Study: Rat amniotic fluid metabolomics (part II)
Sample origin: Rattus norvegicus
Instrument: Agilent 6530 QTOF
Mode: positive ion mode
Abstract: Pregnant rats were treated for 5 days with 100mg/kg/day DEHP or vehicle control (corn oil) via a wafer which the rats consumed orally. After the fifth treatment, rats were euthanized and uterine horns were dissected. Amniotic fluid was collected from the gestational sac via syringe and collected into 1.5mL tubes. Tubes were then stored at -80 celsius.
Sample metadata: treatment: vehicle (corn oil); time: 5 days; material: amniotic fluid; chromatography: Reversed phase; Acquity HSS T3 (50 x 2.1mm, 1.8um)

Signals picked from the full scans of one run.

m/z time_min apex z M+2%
407.757 25.23 1.4e4 2 -
776.560 25.23 1.4e4 1 -
672.578 25.23 1.1e4 - -
663.497 25.26 3.8e4 1 12
613.480 25.27 1.7e4 1 11
563.466 25.27 1.1e4 1 12
671.574 25.28 2.4e4 - -
746.606 25.31 2.4e4 1 14
392.780 25.32 1.2e4 2 -
768.588 25.32 3.4e4 1 17
781.620 25.33 1.2e4 1 20
639.496 25.34 2.4e4 1 11
759.637 25.34 1.1e4 1 21
830.649 25.37 1.1e4 1 -
752.559 25.37 1.1e4 1 20
736.544 25.37 2.4e4 1 16
663.460 25.37 1.9e4 1 12
685.437 25.38 1.9e5 1 11
708.513 25.38 3.5e4 1 14
392.231 25.38 1.5e4 - -
784.582 25.45 2.0e4 - -
400.778 25.45 1.9e4 2 -
762.601 25.45 1.9e4 1 16
589.481 25.47 1.9e4 1 11
855.741 25.51 1.3e4 - -
810.599 25.64 3.2e4 - -
788.618 25.64 2.6e4 1 15
413.786 25.64 2.2e4 2 -
639.498 25.67 7.1e4 1 10
833.652 25.70 2.3e4 1 18
425.312 25.71 2.7e4 2 -
812.668 25.71 1.3e4 1 11
689.513 25.77 1.7e4 1 14
615.496 25.78 6.3e4 1 10
665.513 25.91 4.0e4 1 12
806.648 25.95 1.6e4 1 17
641.513 26.02 5.3e4 1 11
832.665 26.07 2.1e4 1 18
906.760 26.20 1.1e4 - -
905.757 26.24 1.8e4 - -
